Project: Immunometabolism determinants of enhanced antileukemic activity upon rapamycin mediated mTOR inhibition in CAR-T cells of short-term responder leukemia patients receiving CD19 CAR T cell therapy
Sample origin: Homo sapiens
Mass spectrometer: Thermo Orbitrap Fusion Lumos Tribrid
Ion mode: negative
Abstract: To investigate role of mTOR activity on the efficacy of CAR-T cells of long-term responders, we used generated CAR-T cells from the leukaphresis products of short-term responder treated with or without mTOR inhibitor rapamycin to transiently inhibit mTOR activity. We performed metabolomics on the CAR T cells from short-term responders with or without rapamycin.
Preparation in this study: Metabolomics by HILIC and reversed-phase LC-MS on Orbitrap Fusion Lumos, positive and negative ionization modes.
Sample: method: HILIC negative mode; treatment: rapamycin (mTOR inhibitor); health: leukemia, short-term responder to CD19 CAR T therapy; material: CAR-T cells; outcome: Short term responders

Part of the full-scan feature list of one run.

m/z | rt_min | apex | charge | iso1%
78.921 | 3.16 | 4.3e4 | - | -
288.029 | 3.17 | 5.2e4 | - | -
178.815 | 3.18 | 2.6e5 | - | -
116.035 | 3.18 | 2.0e5 | - | -
258.965 | 3.18 | 7.1e4 | - | -
171.848 | 3.18 | 6.9e4 | - | -
267.748 | 3.18 | 4.8e4 | - | -
214.030 | 3.18 | 4.1e4 | - | -
256.967 | 3.19 | 5.6e4 | - | -
176.056 | 3.20 | 1.3e5 | - | -
84.020 | 3.20 | 7.4e4 | - | -
112.990 | 3.21 | 1.3e5 | - | -
288.010 | 3.21 | 8.8e4 | - | -
169.850 | 3.22 | 2.0e5 | - | -
222.765 | 3.22 | 1.4e5 | - | -
112.990 | 3.22 | 1.3e5 | - | -
180.813 | 3.22 | 1.3e5 | - | -
220.767 | 3.22 | 5.5e4 | - | -
186.114 | 3.23 | 3.5e5 | - | -
180.842 | 3.23 | 1.3e5 | - | -
307.899 | 3.23 | 7.7e4 | - | -
309.897 | 3.23 | 7.1e4 | - | -
164.050 | 3.23 | 4.6e4 | - | -
116.934 | 3.24 | 1.4e5 | - | -
167.852 | 3.24 | 1.4e5 | - | -
178.844 | 3.25 | 1.4e5 | - | -
90.028 | 3.25 | 4.2e4 | - | -
176.817 | 3.26 | 1.6e5 | - | -
224.763 | 3.26 | 1.1e5 | - | -
202.860 | 3.26 | 8.4e4 | - | -
174.056 | 3.26 | 4.5e4 | - | -
200.862 | 3.27 | 6.6e4 | - | -
212.033 | 3.28 | 9.5e4 | - | -
114.921 | 3.29 | 5.2e4 | - | -
158.931 | 3.30 | 5.8e4 | - | -
112.989 | 3.32 | 1.5e5 | - | -
116.932 | 3.32 | 1.2e5 | - | -
137.036 | 3.33 | 1.6e5 | - | -
116.933 | 3.33 | 1.5e5 | - | -
116.932 | 3.34 | 1.1e5 | - | -
288.010 | 3.34 | 1.1e5 | - | -
158.947 | 3.35 | 8.0e4 | - | -
342.091 | 3.36 | 8.9e4 | - | -
200.002 | 3.40 | 9.9e4 | - | -
114.921 | 3.40 | 4.5e4 | - | -
164.054 | 3.40 | 4.2e4 | - | -
449.150 | 3.43 | 8.3e4 | - | -
421.273 | 3.43 | 6.9e4 | - | -
299.187 | 3.43 | 4.1e4 | - | -
793.539 | 3.45 | 5.4e4 | - | -
216.078 | 3.45 | 4.5e4 | - | -
258.864 | 3.46 | 4.7e4 | - | -
164.037 | 3.47 | 9.2e4 | - | -
287.970 | 3.47 | 6.6e4 | - | -
228.028 | 3.48 | 5.6e4 | - | -
765.510 | 3.50 | 4.4e4 | - | -
180.957 | 3.51 | 2.2e5 | - | -
213.186 | 3.51 | 4.1e4 | - | -
158.946 | 3.52 | 7.5e4 | - | -
116.934 | 3.53 | 1.5e5 | - | -
164.046 | 3.53 | 1.1e5 | - | -
114.921 | 3.53 | 5.3e4 | - | -
116.010 | 3.54 | 1.7e5 | - | -
164.050 | 3.55 | 1.0e5 | - | -
182.997 | 3.55 | 4.1e4 | - | -
97.041 | 3.56 | 6.1e4 | - | -
216.854 | 3.58 | 8.1e4 | - | -
195.087 | 3.58 | 4.7e4 | - | -
131.071 | 3.59 | 1.7e5 | - | -
158.947 | 3.60 | 7.3e4 | - | -
136.049 | 3.61 | 9.0e4 | - | -
287.979 | 3.63 | 2.5e5 | - | -
88.015 | 3.65 | 4.2e4 | - | -
223.798 | 3.66 | 1.3e5 | - | -
164.051 | 3.67 | 1.1e5 | - | -
767.525 | 3.67 | 6.5e4 | - | -
114.920 | 3.67 | 5.0e4 | - | -
151.007 | 3.67 | 4.5e4 | - | -
164.035 | 3.69 | 1.1e5 | - | -
112.981 | 3.69 | 9.0e4 | - | -
222.002 | 3.70 | 1.8e5 | - | -
225.796 | 3.70 | 8.3e4 | - | -
116.924 | 3.70 | 6.9e4 | - | -
769.539 | 3.70 | 4.6e4 | - | -
182.013 | 3.71 | 1.7e5 | - | -
93.035 | 3.72 | 4.1e4 | - | -
331.008 | 3.73 | 5.1e4 | - | -
288.029 | 3.73 | 4.2e4 | - | -
140.010 | 3.74 | 9.3e4 | - | -
475.966 | 3.74 | 4.1e4 | - | -
116.934 | 3.75 | 1.2e5 | - | -
334.005 | 3.76 | 1.7e5 | - | -
288.009 | 3.76 | 1.1e5 | - | -
158.932 | 3.76 | 6.9e4 | - | -
247.050 | 3.76 | 6.7e4 | - | -
287.970 | 3.76 | 6.3e4 | - | -
260.031 | 3.76 | 5.1e4 | - | -
745.531 | 3.76 | 4.8e4 | - | -
246.984 | 3.76 | 4.2e4 | - | -
497.167 | 3.76 | 4.0e4 | - | -
164.035 | 3.77 | 1.2e5 | - | -
136.967 | 3.77 | 6.8e4 | - | -
116.924 | 3.77 | 6.8e4 | - | -
123.902 | 3.78 | 4.3e5 | - | -
164.052 | 3.79 | 1.3e5 | - | -
158.946 | 3.79 | 6.9e4 | - | -
93.062 | 3.80 | 1.9e5 | - | -
163.040 | 3.81 | 3.3e5 | - | -
112.982 | 3.81 | 1.0e5 | - | -
116.925 | 3.81 | 7.3e4 | - | -
263.969 | 3.81 | 6.4e4 | - | -
214.833 | 3.81 | 5.3e4 | - | -
91.055 | 3.81 | 5.2e4 | - | -
105.955 | 3.82 | 7.0e4 | - | -
223.999 | 3.82 | 6.1e4 | - | -
789.510 | 3.82 | 4.3e4 | - | -
149.945 | 3.83 | 1.8e5 | - | -
150.028 | 3.83 | 9.6e4 | - | -
302.078 | 3.83 | 8.2e4 | - | -
262.020 | 3.83 | 4.9e4 | - | -
127.897 | 3.84 | 7.6e4 | - | -
303.961 | 3.84 | 6.0e4 | - | -
458.227 | 3.84 | 5.9e4 | - | -
741.509 | 3.84 | 5.3e4 | - | -
114.921 | 3.84 | 4.8e4 | - | -
123.902 | 3.85 | 4.3e5 | - | -
351.076 | 3.85 | 3.3e5 | 1 | 19
163.059 | 3.85 | 1.7e5 | - | -
158.931 | 3.85 | 5.4e4 | - | -
137.095 | 3.86 | 4.2e5 | - | -
744.528 | 3.86 | 1.8e5 | - | -
116.933 | 3.86 | 1.4e5 | - | -
287.970 | 3.86 | 6.8e4 | - | -
249.021 | 3.87 | 2.6e5 | - | -
130.931 | 3.87 | 1.2e5 | - | -
103.957 | 3.89 | 1.5e5 | - | -
112.989 | 3.89 | 1.2e5 | - | -
136.863 | 3.89 | 1.1e5 | - | -
134.865 | 3.90 | 2.6e5 | - | -
221.801 | 3.90 | 9.9e4 | - | -
158.946 | 3.90 | 6.7e4 | - | -
247.843 | 3.90 | 5.6e4 | - | -
245.845 | 3.90 | 4.9e4 | - | -
132.868 | 3.91 | 3.7e5 | - | -
166.015 | 3.91 | 4.3e4 | - | -
202.958 | 3.91 | 4.1e4 | - | -
147.947 | 3.92 | 3.9e5 | - | -
261.942 | 3.92 | 5.5e4 | - | -
341.179 | 3.92 | 4.7e4 | - | -
769.539 | 3.92 | 4.4e4 | - | -
125.900 | 3.93 | 1.9e5 | - | -
182.955 | 3.96 | 1.1e5 | - | -
182.998 | 3.96 | 4.8e4 | - | -
212.835 | 3.98 | 4.9e4 | - | -
249.063 | 3.98 | 4.6e4 | - | -
114.920 | 3.99 | 5.9e4 | - | -
715.493 | 4.00 | 4.6e4 | - | -
304.038 | 4.00 | 4.1e4 | - | -
123.902 | 4.03 | 4.3e5 | - | -
112.990 | 4.04 | 1.5e5 | - | -
287.970 | 4.05 | 6.8e4 | - | -
88.015 | 4.05 | 5.1e4 | - | -
119.947 | 4.05 | 4.5e4 | - | -
112.990 | 4.08 | 1.3e5 | - | -
278.185 | 4.08 | 4.2e4 | - | -
121.014 | 4.10 | 5.1e4 | - | -
213.186 | 4.14 | 4.8e4 | - | -
182.997 | 4.14 | 4.1e4 | - | -
215.129 | 4.15 | 1.2e5 | - | -
233.103 | 4.15 | 6.4e4 | - | -
114.921 | 4.15 | 4.6e4 | - | -
758.536 | 4.15 | 4.5e4 | - | -
283.246 | 4.16 | 4.4e4 | - | -
287.979 | 4.18 | 2.6e5 | - | -
222.077 | 4.18 | 4.6e4 | - | -
246.984 | 4.18 | 4.1e4 | - | -
288.029 | 4.20 | 4.6e4 | - | -
116.934 | 4.21 | 1.3e5 | - | -
305.987 | 4.23 | 4.5e4 | - | -
225.008 | 4.24 | 4.1e4 | - | -
112.989 | 4.28 | 1.4e5 | - | -
288.010 | 4.28 | 8.1e4 | - | -
158.947 | 4.28 | 7.7e4 | - | -
158.946 | 4.28 | 6.6e4 | - | -
150.042 | 4.28 | 4.1e4 | - | -
217.012 | 4.28 | 4.1e4 | - | -
449.150 | 4.30 | 8.0e4 | - | -
150.002 | 4.30 | 4.1e4 | - | -
271.192 | 4.31 | 4.4e4 | - | -
142.925 | 4.32 | 5.2e4 | - | -
180.038 | 4.34 | 1.2e5 | - | -
197.082 | 4.34 | 4.2e4 | - | -
300.968 | 4.35 | 6.9e4 | - | -
287.970 | 4.35 | 6.1e4 | - | -
114.921 | 4.35 | 5.9e4 | - | -
105.017 | 4.36 | 5.9e4 | - | -
204.942 | 4.37 | 9.3e4 | - | -
172.098 | 4.37 | 8.1e4 | - | -
152.043 | 4.37 | 4.7e4 | - | -
336.899 | 4.37 | 4.2e4 | - | -
194.906 | 4.38 | 1.2e5 | - | -
197.958 | 4.38 | 4.2e4 | - | -
256.961 | 4.39 | 1.1e5 | - | -
351.221 | 4.39 | 5.0e4 | - | -
126.905 | 4.39 | 4.0e4 | - | -
288.010 | 4.41 | 7.6e4 | - | -
238.913 | 4.41 | 1.5e5 | - | -
307.947 | 4.41 | 5.0e4 | - | -
198.954 | 4.42 | 1.5e5 | - | -
264.940 | 4.42 | 7.3e4 | - | -
158.946 | 4.42 | 6.6e4 | - | -
316.890 | 4.42 | 6.2e4 | - | -
174.964 | 4.43 | 4.9e4 | - | -
140.986 | 4.44 | 1.3e5 | - | -
243.180 | 4.44 | 4.2e4 | - | -
112.990 | 4.45 | 1.3e5 | - | -
137.991 | 4.45 | 5.2e4 | - | -
276.932 | 4.45 | 5.0e4 | - | -
203.946 | 4.45 | 4.6e4 | - | -
229.970 | 4.48 | 7.3e4 | - | -
258.921 | 4.48 | 5.8e4 | - | -
138.056 | 4.48 | 4.4e4 | - | -
138.988 | 4.53 | 1.8e5 | - | -
207.062 | 4.54 | 5.0e4 | - | -
94.995 | 4.54 | 4.7e4 | - | -
114.921 | 4.55 | 4.6e4 | - | -
142.944 | 4.56 | 4.4e4 | - | -
161.936 | 4.56 | 1.6e5 | - | -
162.934 | 4.57 | 4.4e4 | - | -
112.990 | 4.58 | 1.3e5 | - | -
222.990 | 4.58 | 4.7e4 | - | -
761.583 | 4.59 | 8.4e4 | - | -
116.934 | 4.62 | 1.2e5 | - | -
202.958 | 4.66 | 4.3e4 | - | -
180.042 | 4.67 | 5.5e4 | - | -
255.088 | 4.67 | 4.8e4 | - | -
114.920 | 4.70 | 5.4e4 | - | -
121.031 | 4.71 | 7.0e4 | - | -
112.990 | 4.75 | 1.4e5 | - | -
116.925 | 4.75 | 4.9e4 | - | -
288.024 | 4.77 | 4.3e4 | - | -
255.160 | 4.79 | 4.1e4 | - | -
204.087 | 4.80 | 1.5e5 | - | -
148.040 | 4.81 | 6.6e4 | - | -
86.025 | 4.81 | 6.9e4 | - | -
222.077 | 4.81 | 4.5e4 | - | -
114.921 | 4.82 | 4.5e4 | - | -
144.992 | 4.82 | 4.3e4 | - | -
163.941 | 4.83 | 4.3e4 | - | -
115.040 | 4.85 | 4.1e5 | - | -
122.079 | 4.85 | 5.8e4 | - | -
287.979 | 4.90 | 2.3e5 | 1 | 15
288.989 | 4.94 | 1.1e5 | - | -
112.990 | 4.96 | 1.5e5 | - | -
288.010 | 4.96 | 9.7e4 | - | -
112.990 | 4.99 | 1.2e5 | - | -
181.072 | 5.00 | 3.3e5 | 1 | 9
116.924 | 5.01 | 4.3e4 | - | -
114.921 | 5.01 | 4.1e4 | - | -
121.051 | 5.03 | 1.9e5 | - | -
112.990 | 5.06 | 1.3e5 | - | -
116.931 | 5.08 | 4.6e4 | - | -
287.979 | 5.09 | 2.5e5 | - | -
114.921 | 5.09 | 4.8e4 | - | -
112.989 | 5.10 | 1.3e5 | - | -
288.988 | 5.10 | 1.0e5 | - | -
114.921 | 5.16 | 4.6e4 | - | -
774.545 | 5.18 | 3.3e5 | 1 | 52
116.934 | 5.18 | 8.4e4 | - | -
773.533 | 5.18 | 7.1e4 | - | -
172.991 | 5.18 | 4.2e4 | - | -
149.024 | 5.19 | 5.7e4 | - | -
114.920 | 5.20 | 4.4e4 | - | -
120.057 | 5.21 | 1.5e5 | - | -
134.061 | 5.21 | 1.0e5 | - | -
158.947 | 5.22 | 4.4e4 | - | -
772.530 | 5.24 | 1.4e5 | - | -
112.981 | 5.24 | 7.1e4 | - | -
114.920 | 5.24 | 4.8e4 | - | -
778.576 | 5.25 | 1.7e5 | - | -
129.056 | 5.26 | 4.1e5 | - | -
122.079 | 5.27 | 7.0e4 | - | -
147.012 | 5.27 | 5.4e4 | - | -
779.580 | 5.29 | 9.5e4 | - | -
776.561 | 5.32 | 3.0e5 | 1 | 52
112.993 | 5.32 | 4.0e4 | - | -
115.040 | 5.33 | 4.3e5 | - | -
288.009 | 5.34 | 9.1e4 | - | -
122.079 | 5.37 | 7.8e4 | - | -
243.062 | 5.38 | 3.8e5 | 1 | 12
279.039 | 5.38 | 5.2e4 | - | -
112.052 | 5.39 | 4.2e5 | - | -
121.030 | 5.39 | 4.0e5 | - | -
153.982 | 5.39 | 1.0e5 | - | -
736.530 | 5.39 | 6.5e4 | 1 | 52
114.921 | 5.40 | 4.1e4 | - | -
116.934 | 5.41 | 8.0e4 | - | -
245.078 | 5.42 | 4.2e4 | - | -
124.972 | 5.43 | 2.2e5 | - | -
288.989 | 5.43 | 8.3e4 | - | -
290.037 | 5.45 | 3.7e5 | - | -
122.089 | 5.45 | 1.3e5 | - | -
371.066 | 5.45 | 6.1e4 | - | -
122.980 | 5.45 | 5.5e4 | - | -
122.981 | 5.45 | 4.5e4 | - | -
341.966 | 5.46 | 1.4e5 | - | -
366.154 | 5.46 | 5.9e4 | - | -
122.079 | 5.47 | 9.1e4 | - | -
288.010 | 5.48 | 8.5e4 | - | -
291.039 | 5.50 | 5.7e4 | - | -
121.078 | 5.51 | 3.2e5 | - | -
313.128 | 5.51 | 6.4e4 | - | -
115.040 | 5.52 | 4.5e5 | - | -
95.025 | 5.52 | 1.7e5 | - | -
326.111 | 5.52 | 6.6e4 | - | -
260.119 | 5.52 | 5.1e4 | - | -
129.056 | 5.53 | 3.7e5 | - | -
79.957 | 5.54 | 2.9e5 | - | -
112.981 | 5.54 | 6.1e4 | - | -
351.065 | 5.55 | 1.4e5 | - | -
114.921 | 5.55 | 4.8e4 | - | -
122.088 | 5.56 | 1.2e5 | - | -
116.934 | 5.56 | 7.6e4 | - | -
752.559 | 5.59 | 1.9e5 | - | -
112.990 | 5.59 | 1.0e5 | - | -
114.921 | 5.61 | 4.2e4 | - | -
753.564 | 5.62 | 7.6e4 | - | -
287.970 | 5.62 | 6.9e4 | - | -
780.592 | 5.62 | 6.8e4 | - | -
720.499 | 5.62 | 5.6e4 | - | -
122.079 | 5.63 | 7.1e4 | - | -
116.934 | 5.64 | 7.8e4 | - | -
121.030 | 5.66 | 4.0e5 | - | -
136.028 | 5.67 | 5.9e4 | - | -
114.920 | 5.67 | 4.6e4 | - | -
92.025 | 5.69 | 1.3e5 | - | -
288.024 | 5.69 | 4.1e4 | - | -
728.561 | 5.73 | 1.6e5 | - | -
792.555 | 5.73 | 9.5e4 | - | -
776.582 | 5.74 | 7.2e4 | 1 | 49
727.549 | 5.74 | 5.5e4 | - | -
200.002 | 5.76 | 1.1e5 | - | -
122.089 | 5.76 | 7.5e4 | - | -
122.979 | 5.76 | 4.7e4 | - | -
158.947 | 5.77 | 4.1e4 | - | -
726.545 | 5.78 | 1.2e5 | - | -
213.186 | 5.78 | 4.4e4 | - | -
114.921 | 5.79 | 4.4e4 | - | -
75.009 | 5.80 | 3.0e5 | - | -
246.984 | 5.81 | 4.4e4 | - | -
158.947 | 5.81 | 4.1e4 | - | -
790.561 | 5.82 | 2.7e5 | 1 | 50
724.527 | 5.82 | 2.1e5 | 1 | 50
790.540 | 5.82 | 2.0e5 | 1 | 48
154.099 | 5.82 | 1.4e5 | - | -
788.525 | 5.82 | 1.1e5 | 1 | 50
729.565 | 5.82 | 6.9e4 | - | -
129.056 | 5.86 | 4.1e5 | - | -
72.009 | 5.86 | 7.2e4 | - | -
122.979 | 5.86 | 4.6e4 | - | -
123.979 | 5.87 | 1.2e5 | - | -
236.096 | 5.87 | 4.5e4 | - | -
293.195 | 5.87 | 4.3e4 | - | -
144.030 | 5.88 | 1.4e5 | - | -
298.047 | 5.88 | 5.0e4 | - | -
114.921 | 5.88 | 4.9e4 | - | -
140.986 | 5.90 | 2.3e5 | - | -
794.575 | 5.90 | 2.2e5 | 1 | 40
778.598 | 5.90 | 1.6e5 | 1 | 39
123.975 | 5.90 | 5.3e4 | - | -
124.980 | 5.90 | 4.8e4 | - | -
122.089 | 5.90 | 4.2e4 | - | -
764.525 | 5.91 | 3.6e5 | 1 | 43
158.947 | 5.91 | 4.1e4 | - | -
234.158 | 5.93 | 4.3e4 | - | -
123.020 | 5.96 | 6.0e4 | - | -
718.541 | 5.96 | 5.3e4 | - | -
288.024 | 5.97 | 5.2e4 | - | -
474.964 | 5.99 | 1.0e5 | - | -
287.979 | 6.01 | 2.6e5 | - | -
698.514 | 6.02 | 9.2e4 | - | -
123.056 | 6.03 | 4.1e4 | - | -
112.989 | 6.04 | 1.1e5 | - | -
116.934 | 6.04 | 9.8e4 | - | -
762.509 | 6.05 | 1.5e5 | - | -
165.077 | 6.05 | 1.1e5 | - | -
226.012 | 6.05 | 7.2e4 | - | -
779.564 | 6.05 | 7.0e4 | - | -
730.577 | 6.06 | 4.6e4 | - | -
112.990 | 6.07 | 1.0e5 | - | -
236.096 | 6.07 | 5.5e4 | - | -
778.561 | 6.08 | 1.3e5 | - | -
763.513 | 6.08 | 6.6e4 | - | -
750.567 | 6.09 | 7.9e4 | 1 | 50
122.980 | 6.09 | 4.7e4 | - | -
672.499 | 6.10 | 8.2e4 | - | -
262.087 | 6.11 | 1.4e5 | - | -
128.035 | 6.11 | 9.1e4 | - | -
287.970 | 6.11 | 6.1e4 | - | -
768.553 | 6.12 | 3.2e5 | - | -
